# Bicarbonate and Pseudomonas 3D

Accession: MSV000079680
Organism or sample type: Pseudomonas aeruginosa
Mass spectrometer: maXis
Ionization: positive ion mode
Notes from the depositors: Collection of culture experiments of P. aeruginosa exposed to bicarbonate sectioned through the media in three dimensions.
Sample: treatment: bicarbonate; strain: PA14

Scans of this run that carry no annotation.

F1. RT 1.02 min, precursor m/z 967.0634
227.077 = 133
266.076 = 133
406.376 = 109
421.044 = 107
714.553 = 109
724.760 = 137
806.422 = 120
833.320 = 115
857.449 = 111
909.106 = 152
922.010 = 1000
922.937 = 118
923.015 = 294
924.025 = 120

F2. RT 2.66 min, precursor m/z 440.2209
120.087 = 165
127.086 = 419
136.061 = 233
155.080 = 300
185.093 = 156
189.086 = 256
233.069 = 1000
283.167 = 156
285.140 = 138
286.139 = 200
310.148 = 158
327.174 = 200
335.101 = 142
425.233 = 156

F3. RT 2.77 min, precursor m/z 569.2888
127.089 = 176
129.101 = 324
286.138 = 266
343.162 = 207
385.970 = 166
390.345 = 159
401.203 = 156
428.196 = 215
429.196 = 161
456.213 = 429
457.209 = 202
513.230 = 283
552.302 = 168
569.294 = 1000

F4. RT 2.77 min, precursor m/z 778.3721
127.088 = 162
152.054 = 256
187.102 = 142
206.094 = 146
265.165 = 158
357.174 = 268
454.226 = 291
492.148 = 151
529.009 = 156
624.290 = 265
647.228 = 142
648.797 = 146
716.659 = 146
778.370 = 1000

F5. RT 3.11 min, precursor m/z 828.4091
147.077 = 86
242.150 = 190
341.144 = 101
341.221 = 91
392.143 = 79
488.197 = 1000
489.206 = 327
553.306 = 125
587.268 = 233
588.274 = 100
622.735 = 78
646.207 = 95
683.371 = 82
828.414 = 357

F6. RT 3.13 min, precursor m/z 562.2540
136.060 = 167
153.043 = 141
159.079 = 134
175.116 = 158
201.065 = 208
213.156 = 141
217.116 = 1000
218.121 = 151
219.080 = 255
247.079 = 234
259.092 = 260
277.105 = 190
403.184 = 136
499.260 = 149

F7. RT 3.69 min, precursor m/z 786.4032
181.088 = 157
183.151 = 118
203.106 = 172
280.021 = 122
300.154 = 1000
301.153 = 258
302.146 = 118
412.829 = 146
510.295 = 187
511.301 = 208
521.016 = 133
562.033 = 118
725.975 = 118
766.298 = 161

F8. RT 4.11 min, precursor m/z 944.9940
210.079 = 833
253.157 = 820
264.089 = 769
296.996 = 885
351.217 = 1000
426.983 = 846
539.179 = 794
548.259 = 667
628.836 = 756
659.095 = 769
719.765 = 808
759.813 = 808
842.925 = 667
880.112 = 654

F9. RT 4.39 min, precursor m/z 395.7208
120.080 = 187
164.917 = 97
166.086 = 245
185.093 = 90
201.124 = 145
207.068 = 97
213.085 = 1000
224.937 = 91
289.011 = 142
298.180 = 90
300.004 = 90
326.174 = 129
341.195 = 93
350.179 = 97

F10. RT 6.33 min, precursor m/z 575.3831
77.974 = 122
125.860 = 138
192.866 = 118
275.160 = 130
283.120 = 132
286.862 = 126
288.197 = 1000
288.250 = 138
310.213 = 122
311.200 = 118
337.204 = 141
347.054 = 163
407.968 = 114
412.098 = 126

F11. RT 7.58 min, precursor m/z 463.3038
158.113 = 100
166.110 = 92
169.989 = 106
184.212 = 126
199.097 = 166
243.131 = 89
248.210 = 84
294.876 = 92
330.789 = 84
335.014 = 97
336.278 = 103
361.231 = 92
391.284 = 90
463.300 = 1000

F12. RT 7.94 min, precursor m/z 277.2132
109.027 = 159
111.022 = 121
129.059 = 110
133.065 = 119
146.059 = 125
147.063 = 146
149.024 = 1000
149.068 = 101
151.182 = 108
175.064 = 759
176.062 = 118
188.069 = 106
193.107 = 129
202.085 = 328

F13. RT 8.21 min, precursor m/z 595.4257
99.058 = 194
111.008 = 192
224.017 = 169
270.312 = 240
279.230 = 176
282.281 = 139
286.310 = 155
307.222 = 245
321.248 = 328
322.241 = 152
349.237 = 187
352.295 = 141
479.152 = 148
595.425 = 1000

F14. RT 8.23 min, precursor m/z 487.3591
48.040 = 131
102.976 = 131
107.046 = 181
123.077 = 114
149.025 = 110
164.934 = 127
231.048 = 118
239.152 = 118
264.279 = 139
315.309 = 146
316.189 = 133
365.098 = 118
485.214 = 118
487.359 = 1000

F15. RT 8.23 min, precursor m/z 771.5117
95.085 = 163
167.162 = 122
184.074 = 272
194.965 = 127
195.004 = 1000
265.250 = 118
284.892 = 141
363.220 = 118
419.231 = 120
441.251 = 118
577.524 = 177
578.519 = 173
661.609 = 120
771.512 = 263

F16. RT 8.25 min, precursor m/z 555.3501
169.048 = 197
184.075 = 339
211.131 = 351
239.163 = 195
291.227 = 128
298.103 = 116
357.184 = 264
358.192 = 128
369.341 = 204
385.227 = 303
409.287 = 317
410.294 = 122
510.255 = 132
555.348 = 1000

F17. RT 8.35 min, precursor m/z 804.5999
133.084 = 120
133.104 = 112
177.111 = 183
184.073 = 1000
197.225 = 172
202.022 = 107
272.115 = 107
285.277 = 107
319.158 = 107
329.304 = 208
358.738 = 107
363.224 = 122
591.356 = 111
804.609 = 150

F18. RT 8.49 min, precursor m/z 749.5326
81.067 = 149
184.073 = 513
195.008 = 151
265.249 = 239
266.258 = 189
279.234 = 151
313.272 = 215
349.272 = 169
575.511 = 161
577.519 = 1000
578.525 = 748
579.524 = 189
605.550 = 149
606.554 = 165

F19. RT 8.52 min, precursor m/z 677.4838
125.985 = 169
186.070 = 155
207.142 = 155
291.235 = 207
305.246 = 169
347.256 = 308
349.175 = 172
349.270 = 586
350.268 = 167
351.169 = 242
351.250 = 1000
352.252 = 205
353.255 = 275
677.479 = 334

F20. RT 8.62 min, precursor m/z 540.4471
116.069 = 88
137.132 = 153
209.187 = 108
251.140 = 100
252.267 = 172
264.267 = 1000
265.275 = 135
271.332 = 94
282.288 = 128
309.149 = 102
311.176 = 93
522.523 = 88
536.571 = 88
537.580 = 88

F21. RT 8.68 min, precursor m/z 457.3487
81.072 = 86
85.100 = 73
110.111 = 107
147.116 = 90
155.103 = 78
159.009 = 91
192.031 = 78
199.055 = 126
207.168 = 76
223.128 = 75
261.186 = 73
302.146 = 86
336.161 = 91
457.349 = 1000

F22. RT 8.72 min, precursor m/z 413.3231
91.060 = 91
96.095 = 92
109.102 = 91
132.113 = 102
133.061 = 105
136.931 = 95
149.175 = 92
165.128 = 108
165.161 = 89
177.158 = 91
206.145 = 107
217.200 = 95
269.224 = 95
413.323 = 1000

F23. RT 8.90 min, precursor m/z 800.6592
104.105 = 177
111.119 = 92
140.139 = 88
184.073 = 1000
212.029 = 84
264.268 = 300
282.280 = 195
458.302 = 86
603.586 = 104
620.597 = 204
621.586 = 96
626.168 = 117
705.635 = 90
782.641 = 112

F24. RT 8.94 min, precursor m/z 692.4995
184.070 = 911
249.153 = 417
277.135 = 381
323.183 = 423
335.249 = 577
355.282 = 381
363.239 = 411
363.295 = 405
365.155 = 441
387.127 = 393
506.388 = 387
519.216 = 405
690.553 = 470
692.501 = 1000

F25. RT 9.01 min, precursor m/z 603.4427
117.070 = 130
184.072 = 139
206.148 = 126
223.182 = 133
227.122 = 150
231.163 = 128
238.108 = 128
247.165 = 141
247.246 = 152
267.251 = 130
292.192 = 122
321.178 = 124
518.343 = 122
603.446 = 1000

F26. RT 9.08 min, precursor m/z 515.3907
143.077 = 113
170.162 = 106
183.108 = 101
187.105 = 105
240.237 = 98
247.243 = 118
257.268 = 126
258.253 = 97
261.164 = 98
279.260 = 113
293.223 = 119
338.121 = 103
466.324 = 105
515.391 = 1000

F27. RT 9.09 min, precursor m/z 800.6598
123.075 = 72
135.077 = 69
184.073 = 1000
264.269 = 171
265.273 = 73
266.095 = 68
377.305 = 73
489.315 = 112
489.340 = 94
545.252 = 70
602.585 = 89
603.591 = 122
620.594 = 83
661.601 = 69

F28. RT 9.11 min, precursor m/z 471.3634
48.982 = 151
93.070 = 130
123.119 = 130
135.015 = 161
137.992 = 122
203.142 = 118
239.244 = 151
247.121 = 124
290.204 = 118
319.165 = 126
448.091 = 130
451.426 = 141
468.543 = 145
471.365 = 1000

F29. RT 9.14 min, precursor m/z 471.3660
83.080 = 135
97.023 = 144
111.052 = 146
111.087 = 182
128.066 = 140
135.112 = 158
144.096 = 178
152.108 = 149
167.147 = 155
205.144 = 137
265.166 = 135
371.338 = 135
429.336 = 212
471.362 = 1000

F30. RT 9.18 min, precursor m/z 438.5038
100.050 = 148
117.070 = 148
152.044 = 148
158.994 = 139
161.092 = 137
230.155 = 156
238.105 = 130
270.187 = 139
295.327 = 139
299.165 = 137
322.151 = 143
390.239 = 139
397.381 = 161
438.505 = 1000

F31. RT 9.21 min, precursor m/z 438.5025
95.079 = 105
109.103 = 219
135.079 = 110
156.913 = 115
163.076 = 114
163.145 = 105
207.174 = 122
211.075 = 105
241.958 = 129
326.321 = 119
339.244 = 112
339.274 = 114
399.303 = 115
438.506 = 1000

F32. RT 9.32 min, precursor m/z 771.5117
151.075 = 116
184.071 = 366
195.001 = 1000
196.005 = 138
204.081 = 113
227.194 = 108
341.306 = 169
392.316 = 109
409.283 = 119
435.267 = 144
577.520 = 164
578.518 = 181
599.498 = 131
771.515 = 312

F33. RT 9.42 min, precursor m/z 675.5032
85.032 = 226
107.089 = 156
139.059 = 154
227.998 = 143
264.268 = 169
273.113 = 143
280.258 = 161
308.216 = 158
347.289 = 197
353.241 = 156
361.261 = 189
391.265 = 152
560.499 = 163
675.500 = 1000

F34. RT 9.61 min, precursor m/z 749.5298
95.082 = 96
184.073 = 655
239.237 = 151
247.211 = 100
265.249 = 114
305.236 = 96
339.301 = 124
361.302 = 119
576.499 = 123
577.522 = 1000
578.518 = 489
579.535 = 184
605.545 = 182
606.560 = 97

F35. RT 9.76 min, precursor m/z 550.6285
109.071 = 140
125.112 = 149
137.134 = 147
184.072 = 276
209.118 = 153
213.240 = 162
251.118 = 143
270.308 = 168
293.216 = 145
297.058 = 138
339.293 = 153
371.258 = 138
495.479 = 138
550.627 = 1000

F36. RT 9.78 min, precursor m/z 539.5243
95.084 = 63
101.069 = 64
252.268 = 189
256.258 = 77
257.266 = 64
264.269 = 1000
265.274 = 239
270.318 = 43
282.280 = 118
283.286 = 58
286.315 = 50
502.530 = 41
536.580 = 194
537.580 = 190

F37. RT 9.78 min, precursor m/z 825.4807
184.073 = 686
206.058 = 256
261.019 = 221
264.266 = 314
283.990 = 401
290.177 = 221
303.985 = 327
305.982 = 1000
320.284 = 218
401.347 = 298
423.323 = 301
542.508 = 224
822.638 = 256
825.481 = 503

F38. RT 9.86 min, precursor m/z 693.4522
147.046 = 158
243.854 = 156
268.194 = 179
351.250 = 296
367.320 = 177
505.358 = 202
549.486 = 211
552.517 = 170
599.504 = 225
672.059 = 172
689.475 = 195
691.439 = 195
691.511 = 527
693.455 = 1000

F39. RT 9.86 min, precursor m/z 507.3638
99.064 = 227
124.085 = 569
195.103 = 388
208.145 = 210
223.173 = 195
251.117 = 269
286.314 = 215
295.132 = 201
325.134 = 198
457.396 = 218
492.544 = 286
493.503 = 235
505.373 = 238
507.362 = 1000

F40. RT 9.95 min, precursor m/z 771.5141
184.074 = 655
195.002 = 1000
196.005 = 127
229.149 = 119
265.068 = 129
265.259 = 132
328.317 = 119
389.314 = 151
429.410 = 117
431.350 = 113
577.517 = 182
586.531 = 137
756.558 = 146
771.508 = 364

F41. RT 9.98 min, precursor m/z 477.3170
91.060 = 530
101.070 = 714
122.991 = 482
137.011 = 440
171.021 = 452
180.146 = 440
228.274 = 530
256.264 = 583
324.285 = 661
432.141 = 435
433.320 = 435
475.327 = 1000
475.376 = 810
477.313 = 589

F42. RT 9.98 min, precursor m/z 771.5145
104.109 = 124
184.074 = 466
195.002 = 1000
261.971 = 122
264.266 = 170
309.201 = 129
313.269 = 126
375.320 = 163
473.360 = 114
577.510 = 162
578.518 = 126
634.572 = 116
756.559 = 247
771.506 = 163

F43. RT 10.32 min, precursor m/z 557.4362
131.071 = 163
133.086 = 158
163.114 = 147
181.085 = 147
193.082 = 142
273.767 = 203
276.159 = 187
277.148 = 142
283.261 = 149
283.304 = 154
316.238 = 198
442.314 = 175
513.455 = 175
557.438 = 1000

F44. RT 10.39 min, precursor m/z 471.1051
74.889 = 85
116.052 = 223
172.115 = 1000
173.118 = 165
206.182 = 86
213.171 = 91
254.246 = 118
270.242 = 133
286.033 = 107
288.251 = 118
299.206 = 86
468.551 = 126
469.386 = 195
471.104 = 218

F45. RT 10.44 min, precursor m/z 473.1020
116.051 = 260
128.144 = 286
163.111 = 275
172.113 = 1000
173.121 = 359
235.130 = 355
270.245 = 279
283.263 = 271
328.663 = 271
433.289 = 275
471.110 = 664
471.335 = 263
471.427 = 309
473.103 = 649

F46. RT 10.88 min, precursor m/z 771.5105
177.996 = 146
178.893 = 192
184.071 = 275
195.003 = 1000
236.030 = 131
247.165 = 140
260.163 = 169
263.137 = 131
490.294 = 140
577.524 = 165
603.531 = 135
615.387 = 129
629.472 = 180
771.515 = 522

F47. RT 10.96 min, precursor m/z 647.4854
124.069 = 136
175.143 = 164
252.271 = 322
264.268 = 1000
265.272 = 213
283.291 = 138
292.232 = 160
335.220 = 226
335.253 = 195
337.266 = 248
391.252 = 250
517.370 = 197
645.481 = 235
647.482 = 849

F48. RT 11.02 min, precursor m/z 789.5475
76.938 = 117
184.074 = 833
185.075 = 146
196.074 = 116
207.102 = 137
216.085 = 115
217.092 = 164
260.166 = 147
279.086 = 143
279.127 = 176
297.100 = 211
678.425 = 137
786.581 = 162
789.546 = 1000

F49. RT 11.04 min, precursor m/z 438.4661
109.103 = 279
149.117 = 137
174.181 = 146
180.059 = 137
181.181 = 130
200.198 = 137
205.210 = 128
214.220 = 179
221.244 = 153
242.247 = 157
284.178 = 130
293.137 = 135
401.861 = 142
438.467 = 1000

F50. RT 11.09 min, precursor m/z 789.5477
184.074 = 813
201.068 = 123
245.221 = 116
283.150 = 123
297.099 = 213
317.162 = 131
337.066 = 174
353.155 = 123
396.963 = 155
487.424 = 123
618.514 = 116
787.217 = 118
787.616 = 226
789.550 = 1000

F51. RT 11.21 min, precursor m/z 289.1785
95.062 = 93
124.084 = 121
146.057 = 160
147.069 = 252
148.068 = 152
166.100 = 97
174.052 = 124
175.062 = 1000
175.117 = 96
176.067 = 351
183.086 = 95
187.060 = 178
188.070 = 269
189.070 = 120

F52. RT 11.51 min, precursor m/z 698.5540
133.086 = 165
144.127 = 157
181.049 = 502
181.087 = 134
209.084 = 242
213.092 = 142
225.075 = 187
249.166 = 150
253.070 = 1000
257.116 = 156
288.194 = 146
309.143 = 146
319.201 = 138
643.537 = 191

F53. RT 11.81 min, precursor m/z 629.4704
167.144 = 139
187.031 = 134
213.130 = 158
262.224 = 295
275.054 = 139
286.313 = 141
291.268 = 146
319.221 = 141
325.162 = 189
333.248 = 137
350.313 = 175
569.314 = 153
626.508 = 153
629.473 = 1000

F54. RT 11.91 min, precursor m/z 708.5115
190.898 = 83
371.243 = 88
495.265 = 405
496.266 = 223
551.327 = 816
552.327 = 425
607.389 = 872
608.394 = 471
609.393 = 105
663.452 = 1000
664.453 = 364
665.451 = 125
666.471 = 115
708.512 = 139

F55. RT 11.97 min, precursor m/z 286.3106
86.073 = 121
117.059 = 115
124.089 = 120
133.053 = 167
143.075 = 118
146.059 = 432
147.066 = 311
161.041 = 124
175.064 = 1000
186.054 = 725
187.058 = 233
188.072 = 333
189.077 = 148
227.097 = 129

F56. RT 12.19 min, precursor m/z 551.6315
101.077 = 281
130.085 = 244
135.111 = 236
256.263 = 236
268.298 = 306
282.323 = 240
286.302 = 266
331.219 = 273
411.118 = 221
465.522 = 229
508.547 = 428
536.576 = 232
549.331 = 244
551.632 = 1000

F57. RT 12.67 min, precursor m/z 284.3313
111.117 = 575
130.070 = 376
146.061 = 481
157.961 = 425
175.063 = 807
186.055 = 1000
189.091 = 392
199.063 = 635
199.133 = 392
202.086 = 453
240.233 = 762
241.232 = 558
257.853 = 414
282.194 = 370

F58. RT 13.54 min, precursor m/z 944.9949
246.943 = 590
255.067 = 905
294.944 = 673
319.023 = 810
358.053 = 1000
619.787 = 590
692.929 = 810
718.214 = 747
729.037 = 653
738.881 = 821
745.976 = 653
817.269 = 684
850.659 = 610
904.940 = 695

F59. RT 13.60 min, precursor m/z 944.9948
218.203 = 342
255.906 = 261
273.954 = 321
276.037 = 342
518.197 = 408
721.179 = 277
756.551 = 277
763.741 = 266
799.838 = 418
817.360 = 321
841.558 = 337
916.445 = 342
922.012 = 315
944.992 = 1000

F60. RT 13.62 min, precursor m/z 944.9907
211.968 = 414
246.871 = 393
248.943 = 448
261.958 = 414
264.865 = 379
272.134 = 372
283.906 = 565
288.922 = 393
431.096 = 366
789.041 = 414
834.848 = 483
859.500 = 393
930.168 = 400
944.999 = 1000
